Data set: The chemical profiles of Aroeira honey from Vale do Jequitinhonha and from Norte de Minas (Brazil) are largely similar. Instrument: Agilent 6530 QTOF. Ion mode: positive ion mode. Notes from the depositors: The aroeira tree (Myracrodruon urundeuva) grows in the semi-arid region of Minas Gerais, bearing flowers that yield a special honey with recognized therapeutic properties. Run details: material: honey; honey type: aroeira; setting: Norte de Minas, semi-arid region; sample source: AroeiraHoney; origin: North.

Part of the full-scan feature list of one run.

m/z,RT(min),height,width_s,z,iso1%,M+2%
533.214,11.11,1.1e3,13,-,-,-
229.139,11.11,1.1e3,8,-,-,-
541.253,11.11,9.9e2,6,-,-,-
403.128,11.12,2.3e3,5,-,-,-
287.147,11.12,1.8e3,5,-,-,-
152.984,11.12,1.2e3,13,-,-,-
457.202,11.12,1.1e3,5,-,-,-
221.046,11.12,1.1e3,5,-,-,-
135.045,11.12,9.9e2,5,-,-,-
407.128,11.13,3.0e3,7,-,-,-
121.064,11.13,2.6e3,8,-,-,-
155.106,11.13,1.9e3,9,-,-,-
325.119,11.13,1.6e3,10,-,-,-
201.079,11.13,1.6e3,6,-,-,-
221.087,11.13,1.4e3,4,-,-,-
228.066,11.13,1.4e3,5,-,-,-
112.957,11.13,1.3e3,5,-,-,-
291.121,11.13,1.3e3,13,-,-,-
309.133,11.14,3.0e3,5,-,-,-
261.130,11.14,1.2e3,8,-,-,-
391.129,11.14,1.1e3,6,-,-,-
285.130,11.15,3.8e3,5,-,-,-
267.112,11.15,1.8e3,10,-,-,-
245.140,11.15,1.0e3,4,-,-,-
157.053,11.15,1.0e3,4,-,-,-
159.084,11.15,9.9e2,8,-,-,-
441.798,11.15,9.9e2,3,-,-,-
281.070,11.15,3.5e3,5,-,-,-
335.101,11.15,3.0e3,45,-,-,-
247.086,11.15,2.3e3,5,-,-,-
299.110,11.15,1.2e3,10,-,-,-
300.196,11.16,2.2e3,3,-,-,-
120.044,11.16,1.2e3,5,-,-,-
549.213,11.16,1.1e3,6,-,-,-
221.077,11.16,9.8e2,5,-,-,-
110.975,11.17,3.5e3,15,-,-,-
401.176,11.17,3.0e3,6,-,-,-
393.189,11.17,2.6e3,6,-,-,-
162.056,11.17,1.3e3,6,-,-,-
150.126,11.17,1.2e3,20,-,-,-
340.179,11.18,4.2e3,4,2,27,-
657.366,11.18,2.8e3,5,1,32,-
149.095,11.18,1.2e3,7,-,-,-
415.131,11.18,1.0e3,3,-,-,-
362.218,11.19,4.0e3,5,1,28,-
321.130,11.19,3.3e3,10,1,32,-
123.116,11.19,2.9e3,5,-,-,-
105.070,11.19,2.3e3,5,-,-,-
444.242,11.19,1.2e3,5,-,-,-
162.111,11.19,1.0e3,17,-,-,-
245.078,11.19,9.9e2,5,-,-,-
399.145,11.19,9.9e2,5,-,-,-
293.129,11.20,4.3e3,5,-,-,-
553.283,11.20,4.1e3,4,1,28,-
331.174,11.20,2.2e3,4,-,-,-
348.160,11.20,1.9e3,5,-,-,-
133.101,11.20,1.7e3,7,-,-,-
111.087,11.20,1.5e3,7,-,-,-
169.122,11.20,1.4e3,6,-,-,-
159.081,11.20,1.2e3,10,-,-,-
209.116,11.20,1.0e3,5,-,-,-
333.152,11.20,2.9e3,4,-,-,-
517.224,11.20,1.7e3,5,-,-,-
305.063,11.20,1.6e3,6,-,-,-
197.117,11.20,1.5e3,4,-,-,-
109.076,11.20,1.2e3,6,-,-,-
516.211,11.20,1.2e3,4,-,-,-
441.295,11.20,1.1e3,8,-,-,-
501.187,11.21,3.9e3,7,1,27,-
201.122,11.21,2.1e3,3,-,-,-
160.078,11.21,1.4e3,5,-,-,-
229.141,11.21,1.4e3,8,-,-,-
248.092,11.21,1.3e3,4,-,-,-
417.206,11.21,1.2e3,7,-,-,-
363.112,11.21,1.1e3,13,-,-,-
330.165,11.21,1.1e3,5,-,-,-
349.178,11.21,1.0e3,8,-,-,-
111.010,11.21,9.9e2,18,-,-,-
347.168,11.22,3.2e3,8,-,-,-
263.125,11.22,3.1e3,4,-,-,-
311.148,11.22,2.6e3,4,1,25,-
409.147,11.22,1.8e3,6,-,-,-
283.085,11.22,1.6e3,4,-,-,-
287.147,11.22,1.5e3,15,-,-,-
294.133,11.22,1.5e3,5,-,-,-
123.081,11.22,1.5e3,4,-,-,-
198.126,11.22,1.5e3,17,-,-,-
483.177,11.22,1.2e3,12,-,-,-
160.991,11.23,3.1e3,6,-,-,-
182.191,11.23,2.4e3,5,-,-,-
251.089,11.23,2.3e3,6,-,-,-
153.091,11.23,1.7e3,8,-,-,-
139.111,11.23,1.5e3,17,-,-,-
223.064,11.23,1.3e3,10,-,-,-
269.137,11.23,1.1e3,6,-,-,-
216.979,11.23,1.1e3,16,-,-,-
317.158,11.23,1.1e3,8,-,-,-
147.080,11.23,1.0e3,7,-,-,-
167.107,11.24,1.8e3,7,-,-,-
223.132,11.24,1.2e3,9,-,-,-
105.034,11.24,1.1e3,12,-,-,-
372.176,11.24,1.0e3,5,-,-,-
125.096,11.24,9.8e2,15,-,-,-
118.918,11.25,2.0e3,13,-,-,-
265.022,11.25,1.5e3,10,-,-,-
239.128,11.25,1.2e3,9,-,-,-
313.170,11.25,1.0e3,12,-,-,-
138.103,11.26,1.2e3,4,-,-,-
186.148,11.26,1.3e3,27,-,-,-
299.141,11.26,1.3e3,3,-,-,-
317.155,11.26,1.2e3,11,-,-,-
331.109,11.26,1.1e3,7,-,-,-
441.300,11.27,1.4e3,5,-,-,-
126.950,11.27,1.0e3,7,-,-,-
243.940,11.27,9.8e2,14,-,-,-
381.144,11.28,2.0e3,24,-,-,-
200.001,11.28,1.3e3,4,-,-,-
215.125,11.28,1.1e3,10,-,-,-
287.150,11.28,1.0e3,5,-,-,-
118.065,11.29,3.5e3,5,-,-,-
144.044,11.29,3.0e3,4,-,-,-
239.125,11.29,2.6e3,7,-,-,-
150.129,11.29,1.2e3,8,-,-,-
446.796,11.29,1.2e3,15,-,-,-
477.822,11.29,1.1e3,41,-,-,-
333.153,11.30,3.1e3,4,-,-,-
245.078,11.30,1.6e3,8,-,-,-
253.105,11.30,1.6e3,9,-,-,-
244.190,11.30,1.4e3,5,-,-,-
109.064,11.30,1.4e3,9,-,-,-
124.992,11.30,1.0e3,6,-,-,-
211.064,11.31,2.0e3,6,-,-,-
155.106,11.31,1.2e3,4,-,-,-
127.112,11.31,1.1e3,11,-,-,-
111.092,11.31,1.3e3,4,-,-,-
116.932,11.31,1.1e3,18,-,-,-
249.104,11.31,1.1e3,3,-,-,-
100.957,11.32,2.1e3,58,-,-,-
373.183,11.32,1.8e3,5,-,-,-
152.984,11.32,1.5e3,4,-,-,-
446.171,11.32,1.4e3,7,-,-,-
350.101,11.32,1.3e3,9,-,-,-
221.116,11.32,1.1e3,6,-,-,-
254.080,11.33,2.6e3,5,-,-,-
419.129,11.33,1.4e3,5,-,-,-
308.089,11.33,1.3e3,17,-,-,-
363.118,11.33,1.2e3,2,-,-,-
267.117,11.35,3.5e3,8,-,-,-
271.151,11.35,1.8e3,7,-,-,-
417.208,11.35,1.6e3,7,-,-,-
211.128,11.35,1.2e3,7,-,-,-
153.128,11.36,2.6e3,6,-,-,-
364.232,11.36,2.0e3,5,-,-,-
417.147,11.36,1.9e3,5,-,-,-
227.127,11.36,1.5e3,6,-,-,-
348.088,11.36,1.3e3,24,-,-,-
277.067,11.36,1.3e3,8,-,-,-
299.109,11.36,1.2e3,7,-,-,-
353.304,11.36,1.2e3,4,-,-,-
362.190,11.36,4.1e3,4,-,-,-
409.182,11.36,4.1e3,5,1,42,-
108.080,11.36,2.8e3,40,-,-,-
232.133,11.36,2.8e3,84,-,-,-
343.143,11.36,2.0e3,5,-,-,-
449.790,11.36,1.6e3,20,-,-,-
141.092,11.36,1.2e3,7,-,-,-
111.087,11.36,1.0e3,6,-,-,-
268.063,11.37,1.8e3,21,-,-,-
389.167,11.37,1.7e3,2,-,-,-
701.393,11.37,1.3e3,4,-,-,-
207.031,11.37,1.2e3,4,-,-,-
343.109,11.37,1.1e3,5,-,-,-
344.144,11.37,9.8e2,7,-,-,-
311.148,11.38,2.0e3,6,-,-,-
118.916,11.38,1.6e3,8,-,-,-
268.120,11.38,1.4e3,5,-,-,-
133.062,11.38,1.2e3,11,-,-,-
403.185,11.38,1.1e3,4,-,-,-
329.163,11.39,2.7e3,3,-,-,-
362.691,11.39,1.8e3,4,-,-,-
420.200,11.39,1.3e3,8,-,-,-
330.171,11.39,1.1e3,7,-,-,-
243.119,11.39,9.8e2,5,-,-,-
349.099,11.40,4.0e3,55,-,-,-
283.086,11.40,1.8e3,3,-,-,-
325.123,11.40,1.8e3,25,-,-,-
110.070,11.40,1.2e3,15,-,-,-
437.168,11.40,1.0e3,5,-,-,-
262.015,11.41,3.7e3,5,-,-,-
393.187,11.41,3.3e3,7,-,-,-
329.167,11.41,2.7e3,7,-,-,-
108.057,11.41,2.1e3,5,-,-,-
332.138,11.41,1.8e3,16,-,-,-
223.130,11.41,1.5e3,6,-,-,-
223.066,11.41,1.4e3,5,-,-,-
353.091,11.41,1.0e3,3,-,-,-
241.114,11.41,1.0e3,5,-,-,-
248.077,11.42,3.6e3,4,-,-,-
193.014,11.42,2.3e3,5,-,-,-
220.024,11.42,2.1e3,5,-,-,-
315.156,11.42,2.0e3,24,-,-,-
133.100,11.42,1.9e3,5,-,-,-
213.042,11.42,1.8e3,5,-,-,-
217.039,11.42,1.7e3,3,-,-,-
178.998,11.42,1.6e3,5,-,-,-
271.086,11.42,1.6e3,3,-,-,-
287.017,11.42,1.3e3,4,-,-,-
247.084,11.42,1.2e3,9,-,-,-
227.058,11.42,1.0e3,4,-,-,-
246.043,11.42,4.0e3,5,-,-,-
597.308,11.42,2.9e3,4,-,-,-
537.143,11.42,2.7e3,3,-,-,-
387.052,11.42,2.5e3,3,-,-,-
302.994,11.42,2.3e3,4,-,-,-
265.037,11.42,2.2e3,2,-,-,-
427.100,11.42,2.2e3,11,-,-,-
225.015,11.42,2.1e3,4,-,-,-
193.016,11.42,1.9e3,5,-,-,-
385.080,11.42,1.9e3,5,-,-,-
262.975,11.42,1.9e3,4,-,-,-
177.992,11.42,1.8e3,4,-,-,-
139.111,11.42,1.8e3,12,-,-,-
163.006,11.42,1.7e3,3,-,-,-
429.162,11.42,1.7e3,5,-,-,-
106.040,11.42,1.3e3,4,-,-,-
194.121,11.42,1.3e3,4,-,-,-
249.146,11.42,1.2e3,5,-,-,-
237.037,11.42,1.2e3,5,-,-,-
451.019,11.42,1.2e3,4,-,-,-
194.995,11.42,1.1e3,3,-,-,-
295.113,11.42,9.9e2,6,-,-,-
130.064,11.43,3.0e3,5,-,-,-
231.067,11.43,2.9e3,4,-,-,-
264.054,11.43,2.9e3,4,-,-,-
210.968,11.43,2.3e3,4,-,-,-
245.111,11.43,2.3e3,4,-,-,-
108.055,11.43,2.2e3,5,-,-,-
221.065,11.43,2.1e3,3,-,-,-
245.078,11.43,1.5e3,5,-,-,-
151.075,11.43,1.4e3,11,-,-,-
369.100,11.43,1.4e3,3,-,-,-
277.100,11.43,1.4e3,7,-,-,-
255.089,11.43,1.2e3,5,-,-,-
320.115,11.43,1.1e3,3,-,-,-
409.088,11.43,1.0e3,8,-,-,-
324.944,11.43,9.8e2,4,-,-,-
367.065,11.44,3.0e3,24,1,32,66
309.095,11.44,2.5e3,5,-,-,-
413.177,11.44,1.7e3,5,-,-,-
107.049,11.44,1.4e3,6,-,-,-
352.098,11.44,1.2e3,21,-,-,-
136.075,11.44,1.2e3,5,-,-,-
190.999,11.44,1.1e3,4,-,-,-
293.098,11.44,1.1e3,7,-,-,-
279.116,11.44,1.1e3,5,-,-,-
240.993,11.44,1.1e3,5,-,-,-
308.091,11.45,1.4e3,7,-,-,-
493.225,11.46,3.6e3,4,-,-,-
123.080,11.46,2.1e3,18,-,-,-
149.095,11.46,1.9e3,15,-,-,-
161.057,11.46,1.6e3,4,-,-,-
189.127,11.46,1.5e3,4,-,-,-
363.114,11.46,1.5e3,12,-,-,-
177.126,11.46,1.2e3,4,-,-,-
348.178,11.46,1.1e3,5,-,-,-
375.134,11.47,3.0e3,6,-,-,-
263.093,11.47,2.7e3,4,-,-,-
303.143,11.47,1.6e3,12,-,-,-
109.064,11.47,1.5e3,7,-,-,-
136.111,11.47,1.3e3,16,-,-,-
110.067,11.47,1.2e3,3,-,-,-
317.110,11.47,1.1e3,5,-,-,-
287.151,11.47,1.1e3,4,-,-,-
174.091,11.47,9.9e2,5,-,-,-
151.111,11.47,4.0e3,5,-,-,-
108.080,11.47,2.5e3,8,-,-,-
189.125,11.47,1.6e3,3,-,-,-
127.073,11.47,1.4e3,54,-,-,-
116.975,11.47,1.4e3,24,-,-,-
163.111,11.48,2.0e3,9,-,-,-
123.114,11.48,1.6e3,10,-,-,-
147.114,11.48,1.0e3,7,-,-,-
223.095,11.48,1.0e3,7,-,-,-
289.199,11.49,2.8e3,8,-,-,-
230.012,11.49,1.8e3,4,-,-,-
141.090,11.49,1.6e3,3,-,-,-
268.066,11.49,1.4e3,10,-,-,-
123.098,11.50,3.7e3,46,-,-,-
144.044,11.50,2.1e3,5,-,-,-
119.086,11.50,1.4e3,9,-,-,-
261.128,11.50,1.0e3,6,-,-,-
282.177,11.51,2.4e3,5,-,-,-
118.916,11.51,2.2e3,5,-,-,-
270.087,11.51,1.3e3,3,-,-,-
395.201,11.51,1.1e3,6,-,-,-
141.958,11.51,1.0e3,10,-,-,-
141.957,11.52,1.1e3,17,-,-,-
155.105,11.52,1.0e3,9,-,-,-
198.127,11.53,1.6e3,29,-,-,-
407.198,11.53,1.4e3,3,-,-,-
120.081,11.53,1.2e3,4,-,-,-
163.075,11.53,2.7e3,5,-,-,-
283.142,11.53,2.0e3,5,-,-,-
100.932,11.53,1.7e3,9,-,-,-
172.038,11.54,1.6e3,6,-,-,-
162.111,11.54,1.1e3,9,-,-,-
239.128,11.54,1.1e3,6,-,-,-
105.033,11.54,9.8e2,17,-,-,-
384.202,11.55,3.0e3,5,2,42,-
355.169,11.55,1.7e3,7,-,-,-
410.173,11.55,1.4e3,7,-,-,-
331.164,11.55,1.2e3,10,-,-,-
745.422,11.55,1.2e3,5,-,-,-
138.098,11.55,1.1e3,6,-,-,-
111.090,11.55,1.1e3,13,-,-,-
315.146,11.56,4.0e3,3,-,-,-
235.092,11.56,2.9e3,6,-,-,-
435.221,11.56,1.2e3,3,-,-,-
247.094,11.56,1.2e3,4,-,-,-
167.107,11.56,1.0e3,3,-,-,-
339.138,11.56,9.9e2,8,-,-,-
263.153,11.57,3.7e3,8,-,-,-
171.148,11.57,2.9e3,6,-,-,-
331.106,11.57,2.4e3,7,-,-,-
505.209,11.57,2.0e3,6,-,-,-
411.171,11.57,1.6e3,7,-,-,-
339.226,11.57,1.4e3,4,-,-,-
417.203,11.57,1.4e3,7,-,-,-
309.092,11.58,2.4e3,6,1,32,-
296.125,11.58,2.0e3,3,-,-,-
283.147,11.58,1.8e3,5,-,-,-
244.941,11.58,1.7e3,59,-,-,-
259.119,11.58,1.5e3,9,-,-,-
231.052,11.58,1.5e3,6,-,-,-
377.153,11.58,1.0e3,5,-,-,-
431.136,11.58,4.2e3,4,1,30,-
255.057,11.58,4.0e3,5,-,-,-
171.100,11.58,2.7e3,4,-,-,-
135.080,11.58,2.6e3,6,-,-,-
249.145,11.58,2.3e3,5,-,-,-
213.077,11.58,1.9e3,6,-,-,-
325.034,11.58,1.6e3,8,-,-,-
465.141,11.58,1.4e3,5,-,-,-
647.229,11.58,1.3e3,3,-,-,-
392.183,11.58,1.3e3,4,-,-,-
287.143,11.58,1.3e3,5,-,-,-
291.117,11.58,1.3e3,5,-,-,-
609.260,11.59,3.5e3,3,1,47,-
244.189,11.59,3.1e3,5,-,-,-
407.123,11.59,3.1e3,5,-,-,-
157.121,11.59,2.7e3,4,-,-,-
153.090,11.59,2.6e3,4,-,-,-
252.108,11.59,2.2e3,6,-,-,-
153.022,11.59,2.2e3,5,-,-,-
453.113,11.59,2.0e3,4,-,-,-
459.127,11.59,1.9e3,4,-,-,-
419.157,11.59,1.8e3,3,-,-,-
441.296,11.59,1.8e3,22,-,-,-
443.161,11.59,1.6e3,3,-,-,-
391.148,11.59,1.4e3,4,-,-,-
389.185,11.59,1.4e3,5,-,-,-
194.071,11.59,1.3e3,4,-,-,-
641.214,11.59,1.3e3,4,-,-,-
306.999,11.59,1.2e3,5,-,-,-
300.984,11.59,1.0e3,5,-,-,-
147.043,11.59,9.9e2,5,-,-,-
249.040,11.60,4.1e3,6,-,-,-
198.184,11.60,2.1e3,5,-,-,-
393.191,11.60,1.8e3,5,-,-,-
383.146,11.60,1.6e3,5,-,-,-
111.085,11.60,1.2e3,6,-,-,-
207.100,11.60,1.2e3,7,-,-,-
351.136,11.60,1.1e3,4,-,-,-
475.096,11.60,1.1e3,4,-,-,-
279.088,11.60,1.0e3,5,-,-,-
257.134,11.61,3.5e3,11,-,-,-
387.191,11.61,2.8e3,6,-,-,-
108.082,11.61,2.2e3,9,-,-,-
241.118,11.61,1.5e3,6,-,-,-
281.137,11.61,1.5e3,3,-,-,-
277.100,11.61,1.3e3,10,-,-,-
253.142,11.61,1.2e3,8,-,-,-
281.097,11.61,1.1e3,4,-,-,-
253.138,11.62,1.4e3,9,-,-,-
143.061,11.62,1.2e3,19,-,-,-
253.106,11.62,1.1e3,8,-,-,-
273.102,11.62,1.1e3,2,-,-,-
460.161,11.62,9.9e2,2,-,-,-
148.111,11.63,3.6e3,91,-,-,-
303.145,11.63,2.6e3,4,-,-,-
641.335,11.63,1.9e3,4,1,33,-
118.918,11.63,1.6e3,4,-,-,-
270.115,11.63,1.5e3,10,-,-,-
489.229,11.63,1.4e3,4,-,-,-
478.168,11.63,1.4e3,4,-,-,-
325.116,11.63,1.2e3,5,-,-,-
150.125,11.63,1.2e3,30,-,-,-
291.194,11.63,1.1e3,13,-,-,-
313.171,11.63,1.1e3,7,-,-,-
117.069,11.63,9.9e2,8,-,-,-
